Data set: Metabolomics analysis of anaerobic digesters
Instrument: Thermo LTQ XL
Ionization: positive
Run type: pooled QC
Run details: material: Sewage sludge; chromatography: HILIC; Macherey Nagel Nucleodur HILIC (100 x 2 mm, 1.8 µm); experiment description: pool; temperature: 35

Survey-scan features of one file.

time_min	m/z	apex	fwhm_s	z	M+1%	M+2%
5.23	161.091	3.0e4	31	-	-	-
5.23	279.159	9.3e3	17	-	-	-
5.25	307.043	5.1e4	57	-	-	-
5.25	554.193	9.7e3	14	-	-	-
5.26	397.294	9.9e3	11	-	-	-
5.26	164.056	8.5e3	12	-	-	-
5.28	60.044	3.2e5	6	-	-	-
5.28	64.015	2.0e5	8	-	-	-
5.28	372.036	9.6e3	48	-	-	-
5.29	89.079	9.0e3	19	-	-	-
5.33	242.113	8.0e4	51	-	-	-
5.33	216.159	7.9e3	27	-	-	-
5.34	59.060	2.2e5	12	-	-	-
5.34	73.039	1.1e4	19	-	-	-
5.36	111.066	3.4e4	29	-	-	-
5.36	118.086	2.0e4	8	-	-	-
5.36	175.107	1.8e4	20	-	-	-
5.36	284.098	1.5e4	26	-	-	-
5.36	266.088	1.3e4	42	-	-	-
5.36	406.202	1.1e4	42	-	-	-
5.36	165.113	1.0e4	11	-	-	-
5.36	368.028	8.2e3	18	-	-	-
5.37	60.044	3.2e5	7	-	-	-
5.40	370.295	4.2e4	129	1	32	-
5.40	526.430	1.1e4	34	-	-	-
5.40	168.068	7.9e3	9	-	-	-
5.42	124.086	1.3e4	33	-	-	-
5.42	105.042	1.0e4	11	-	-	-
5.42	496.419	1.0e4	33	-	-	-
5.43	286.105	1.3e4	24	-	-	-
5.45	64.015	2.3e5	8	-	-	-
5.45	286.107	1.3e4	28	-	-	-
5.45	286.123	1.1e4	6	-	-	-
5.45	80.993	9.7e3	25	-	-	-
5.45	512.414	8.6e3	18	-	-	-
5.46	59.060	2.5e5	3	-	-	-
5.48	143.081	1.7e4	76	-	-	-
5.50	391.283	1.1e4	67	-	-	-
5.53	259.107	1.6e4	22	-	-	-
5.56	60.044	3.4e5	11	1	2	-
5.56	165.113	1.5e4	13	-	-	-
5.56	288.118	1.2e4	14	-	-	-
5.56	113.045	8.9e3	26	-	-	-
5.57	286.107	2.3e4	17	-	-	-
5.59	59.060	2.7e5	9	1	1	-
5.59	251.069	2.1e4	50	-	-	-
5.60	363.165	8.1e3	21	-	-	-
5.62	112.050	2.0e4	6	-	-	-
5.62	380.191	1.9e4	9	-	-	-
5.62	165.109	1.0e4	27	-	-	-
5.62	401.120	8.8e3	13	-	-	-
5.63	88.075	3.6e5	6	-	-	-
5.63	64.015	2.5e5	6	-	-	-
5.63	82.052	8.1e3	40	-	-	-
5.65	198.922	9.7e3	21	-	-	-
5.66	409.183	1.3e4	27	-	-	-
5.68	240.065	1.0e4	5	-	-	-
5.70	137.045	3.6e5	6	-	-	-
5.70	388.254	7.4e4	25	1	16	-
5.70	83.060	3.7e4	68	-	-	-
5.70	306.263	1.3e4	13	-	-	-
5.70	288.117	1.3e4	40	-	-	-
5.71	60.044	3.3e5	12	-	-	-
5.71	151.096	1.2e4	13	-	-	-
5.71	99.055	9.5e3	24	-	-	-
5.74	64.015	3.2e5	8	1	2	-
5.74	73.039	1.3e4	20	-	-	-
5.74	308.170	1.0e4	10	-	-	-
5.76	88.075	3.5e5	6	1	2	-
5.76	397.294	9.0e3	30	-	-	-
5.76	570.456	8.1e3	27	-	-	-
5.77	414.321	3.2e4	117	-	-	-
5.77	165.113	1.5e4	5	-	-	-
5.77	251.077	1.5e4	30	-	-	-
5.79	205.118	1.4e4	25	-	-	-
5.79	289.112	8.7e3	39	-	-	-
5.80	88.075	3.7e5	6	-	-	-
5.82	286.108	2.7e4	16	-	-	-
5.82	141.065	1.3e4	80	-	-	-
5.82	99.055	9.5e3	32	-	-	-
5.82	168.122	9.2e3	26	-	-	-
5.83	286.120	2.5e4	18	-	-	-
5.83	113.045	9.6e3	26	-	-	-
5.83	131.081	8.6e3	17	-	-	-
5.85	112.050	3.5e5	5	-	-	-
5.85	181.028	1.8e4	18	-	-	-
5.86	177.032	9.4e4	53	-	-	-
5.86	207.159	1.3e4	43	-	-	-
5.86	242.284	9.4e3	39	-	-	-
5.88	146.980	6.2e4	48	-	-	-
5.88	307.036	1.7e4	27	-	-	-
5.89	182.948	2.2e4	20	-	-	-
5.89	129.065	2.1e4	59	-	-	-
5.89	111.066	1.8e4	5	-	-	-
5.89	438.380	1.0e4	8	-	-	-
5.91	64.015	3.7e5	10	-	-	-
5.91	60.044	3.5e5	7	-	-	-
5.91	269.080	8.7e4	60	-	-	-
5.91	81.987	4.3e4	28	-	-	-
5.91	268.097	1.8e4	27	-	-	-
5.91	145.096	1.5e4	26	-	-	-
5.91	179.972	1.4e4	21	-	-	-
5.92	206.024	1.3e4	11	-	-	-
5.92	223.038	1.0e4	35	-	-	-
5.92	328.320	9.6e3	24	-	-	-
5.92	200.022	8.4e3	24	-	-	-
5.94	165.113	2.4e4	9	-	-	-
5.94	263.009	1.9e4	10	-	-	-
5.95	114.091	1.7e4	10	-	-	-
5.95	270.083	7.9e3	21	-	-	-
5.97	152.056	1.2e5	5	-	-	-
5.97	368.028	1.4e4	28	-	-	-
5.98	60.044	3.1e5	13	-	-	-
5.98	288.110	9.6e4	51	-	-	-
5.98	386.238	3.0e4	36	-	-	-
5.98	113.070	2.6e4	16	-	-	-
5.98	286.122	2.3e4	15	-	-	-
5.98	571.219	1.0e4	21	-	-	-
5.98	164.106	1.0e4	6	-	-	-
5.98	330.336	9.9e3	38	-	-	-
5.98	258.242	9.2e3	31	-	-	-
6.00	287.116	1.5e5	57	-	-	-
6.00	318.300	1.0e4	12	-	-	-
6.00	300.965	7.8e3	12	-	-	-
6.01	144.982	2.0e5	30	-	-	-
6.03	112.895	1.9e4	15	-	-	-
6.03	166.974	1.4e4	10	-	-	-
6.05	441.343	1.4e4	16	-	-	-
6.05	99.055	9.0e3	13	-	-	-
6.06	430.264	1.5e4	10	-	-	-
6.06	269.101	8.6e3	8	-	-	-
6.08	324.069	1.6e5	41	-	-	-
6.08	168.933	1.0e4	13	-	-	-
6.08	152.959	9.2e3	9	-	-	-
6.09	152.056	3.1e5	7	-	-	-
6.09	515.243	4.4e4	9	1	48	-
6.09	258.181	1.2e4	19	-	-	-
6.09	70.048	9.9e3	37	-	-	-
6.11	114.091	1.2e4	9	-	-	-
6.11	127.086	1.0e4	36	-	-	-
6.12	64.015	3.2e5	8	-	-	-
6.12	166.072	1.4e4	26	-	-	-
6.14	513.203	3.7e4	19	-	-	-
6.14	140.001	2.1e4	14	-	-	-
6.14	364.091	1.0e4	45	-	-	-
6.15	165.109	2.6e4	7	-	-	-
6.15	96.921	1.3e4	23	-	-	-
6.15	164.106	1.1e4	8	-	-	-
6.17	404.249	2.1e4	34	-	-	-
6.17	553.209	1.8e4	17	-	-	-
6.17	200.902	1.7e4	31	-	-	-
6.17	326.066	1.6e4	8	-	-	-
6.17	268.098	1.5e4	10	-	-	-
6.17	207.159	1.1e4	20	-	-	-
6.17	230.102	8.6e3	27	-	-	-
6.18	104.992	4.5e4	5	-	-	-
6.18	81.044	1.2e4	8	-	-	-
6.18	260.934	1.2e4	35	-	-	-
6.18	415.324	9.2e3	38	-	-	-
6.18	105.042	8.7e3	15	-	-	-
6.23	325.073	1.7e4	25	-	-	-
6.23	181.028	1.6e4	15	-	-	-
6.24	111.066	2.4e4	18	-	-	-
6.24	228.092	1.2e4	17	-	-	-
6.24	331.046	9.6e3	8	-	-	-
6.24	289.113	8.9e3	34	-	-	-
6.24	300.201	8.0e3	29	-	-	-
6.24	233.914	7.9e3	31	-	-	-
6.26	302.305	2.9e4	50	-	-	-
6.26	113.047	1.3e4	10	-	-	-
6.26	294.154	1.2e4	36	-	-	-
6.26	228.102	1.2e4	18	-	-	-
6.26	80.993	9.2e3	11	-	-	-
6.26	166.097	8.4e3	24	-	-	-
6.27	69.044	3.2e5	9	1	3	-
6.27	113.071	3.1e4	33	-	-	-
6.27	315.083	1.5e4	11	-	-	-
6.29	432.280	8.7e4	19	-	-	-
6.29	136.061	1.1e4	9	-	-	-
6.29	326.068	1.0e4	38	-	-	-
6.30	266.053	6.7e4	26	-	-	-
6.30	165.109	3.9e4	20	-	-	-
6.30	124.086	2.5e4	27	-	-	-
6.30	370.331	2.1e4	45	-	-	-
6.30	344.166	7.8e3	17	-	-	-
6.32	287.116	6.2e4	12	-	-	-
6.32	378.321	1.2e4	7	-	-	-
6.32	138.091	9.4e3	21	-	-	-
6.32	229.095	8.3e3	19	-	-	-
6.33	433.283	1.9e4	15	-	-	-
6.33	453.208	1.7e4	15	-	-	-
6.33	457.193	9.4e3	12	-	-	-
6.35	112.895	1.7e4	23	-	-	-
6.35	112.047	1.5e4	18	-	-	-
6.35	126.066	1.1e4	8	-	-	-
6.35	153.053	1.0e4	9	-	-	-
6.35	146.093	9.8e3	24	-	-	-
6.36	190.012	1.1e4	19	-	-	-
6.36	113.047	1.0e4	6	-	-	-
6.38	339.141	8.8e4	18	-	-	-
